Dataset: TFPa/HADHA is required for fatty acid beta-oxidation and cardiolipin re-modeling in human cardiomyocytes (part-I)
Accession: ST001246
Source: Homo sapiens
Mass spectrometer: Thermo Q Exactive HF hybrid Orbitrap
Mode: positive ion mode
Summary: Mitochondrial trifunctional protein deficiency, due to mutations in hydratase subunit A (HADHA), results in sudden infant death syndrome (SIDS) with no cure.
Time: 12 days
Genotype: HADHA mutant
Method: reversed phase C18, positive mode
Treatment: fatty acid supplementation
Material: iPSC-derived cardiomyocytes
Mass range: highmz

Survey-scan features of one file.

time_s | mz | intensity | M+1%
353 | 1597.2590 | 1.1e6 | 111
354 | 1522.1198 | 1.9e7 | 99
354 | 1590.1833 | 1.6e7 | 99
354 | 1564.1668 | 1.3e7 | 104
354 | 1511.1893 | 9.4e6 | 97
354 | 1527.0934 | 1.9e6 | 58
354 | 1430.0938 | 1.6e6 | 88
354 | 1355.8753 | 1.3e6 | 75
354 | 1484.1181 | 1.2e6 | 81
354 | 1492.1019 | 1.1e6 | 85
354 | 1571.2452 | 9.5e5 | 77
354 | 1624.2257 | 8.2e5 | 139
354 | 1504.1112 | 1.0e8 | 95
354 | 1537.2090 | 1.6e6 | 89
355 | 1504.3297 | 8.8e5 | 102
355 | 1530.1234 | 1.2e7 | 92
355 | 1464.1358 | 3.7e6 | 92
356 | 1574.2087 | 4.0e6 | 98
357 | 1514.1517 | 5.1e7 | 94
357 | 1480.1100 | 1.3e7 | 94
357 | 1600.2232 | 3.6e6 | 102
357 | 1521.2306 | 2.6e6 | 93
357 | 1540.1664 | 2.1e7 | 98
357 | 1549.1355 | 3.7e6 | -
357 | 1536.1294 | 2.2e6 | 105
357 | 1466.1444 | 1.8e6 | 65
357 | 1547.2449 | 1.1e6 | 72
357 | 1556.1380 | 9.6e5 | 94
358 | 1524.1949 | 5.3e7 | 94
358 | 1490.1521 | 9.6e6 | 95
358 | 1558.1836 | 4.5e6 | 93
358 | 1567.1857 | 3.7e6 | -
358 | 1626.2387 | 1.5e6 | 96
358 | 1550.2104 | 5.0e7 | 98
358 | 1562.1378 | 1.4e6 | 93
358 | 1561.2105 | 9.6e5 | -
358 | 1512.1271 | 7.8e5 | 128
358 | 1546.1587 | 7.6e5 | -
359 | 1572.1945 | 2.1e6 | -
359 | 1573.1678 | 8.6e5 | -
360 | 1599.2739 | 7.4e6 | 108
360 | 1573.2660 | 3.4e6 | -
360 | 1575.2634 | 1.6e6 | -
360 | 1539.1364 | 9.2e5 | -
360 | 1576.2264 | 1.5e8 | 100
360 | 1598.2066 | 5.6e6 | 60
360 | 1518.1742 | 4.2e6 | 38
360 | 1544.1866 | 1.3e6 | -
360 | 1548.1884 | 1.1e6 | 117
360 | 1630.1848 | 7.3e5 | 87
361 | 1576.4621 | 1.3e6 | 96
361 | 1587.7135 | 1.0e6 | 71
361 | 1598.7087 | 9.9e5 | 76
363 | 1602.2392 | 3.2e7 | 98
363 | 1606.1765 | 2.8e6 | 118
363 | 1588.2198 | 1.7e6 | 27
363 | 1569.1965 | 1.4e6 | 55
363 | 1632.2053 | 1.2e6 | 99
363 | 1554.1839 | 1.2e6 | 93
364 | 1584.1937 | 2.3e7 | 99
364 | 1558.1793 | 1.8e7 | 100
364 | 1610.2146 | 4.8e6 | 107
364 | 1628.2577 | 2.3e6 | 110
364 | 1524.1333 | 2.1e6 | 79
364 | 1498.1219 | 1.3e6 | 92
364 | 1652.2571 | 1.1e6 | 102
364 | 1548.1278 | 8.9e5 | 129
364 | 1522.1134 | 8.6e5 | 92
365 | 1566.1480 | 1.5e7 | 98
365 | 1592.1622 | 7.5e6 | 100
365 | 1614.1510 | 1.9e6 | 105
365 | 1580.1496 | 1.1e6 | 128
365 | 1634.2141 | 7.7e5 | 63
365 | 1540.1332 | 8.1e6 | 101
365 | 1588.1262 | 1.9e6 | 111
366 | 1550.1401 | 9.1e5 | 74
366 | 1562.1089 | 1.1e6 | -
367 | 1490.1167 | 3.0e6 | 93
367 | 1517.1372 | 1.6e6 | 46
367 | 1512.0977 | 8.7e5 | 96
368 | 1440.1010 | 1.5e6 | 85
370 | 1359.8490 | 2.2e7 | 77
370 | 1466.1162 | 2.4e6 | 95
370 | 1231.0555 | 2.1e6 | 84
370 | 1474.1206 | 1.3e6 | 95
371 | 1337.8670 | 1.3e7 | 75
371 | 1533.1429 | 1.2e6 | -
371 | 1544.1988 | 8.0e5 | 41
372 | 1333.8335 | 9.1e6 | 73
372 | 1568.1989 | 1.4e6 | 90
372 | 1560.1931 | 1.3e6 | 89
372 | 1532.1399 | 1.1e6 | -
373 | 1500.1370 | 4.3e7 | 95
373 | 1492.1331 | 4.2e7 | 90
373 | 1508.1413 | 1.2e7 | 95
373 | 1311.8515 | 7.7e6 | 72
373 | 1514.1122 | 4.7e6 | 90
373 | 1522.1163 | 3.0e6 | 100
373 | 1543.1739 | 1.4e6 | 72
373 | 1586.2066 | 1.3e6 | 118
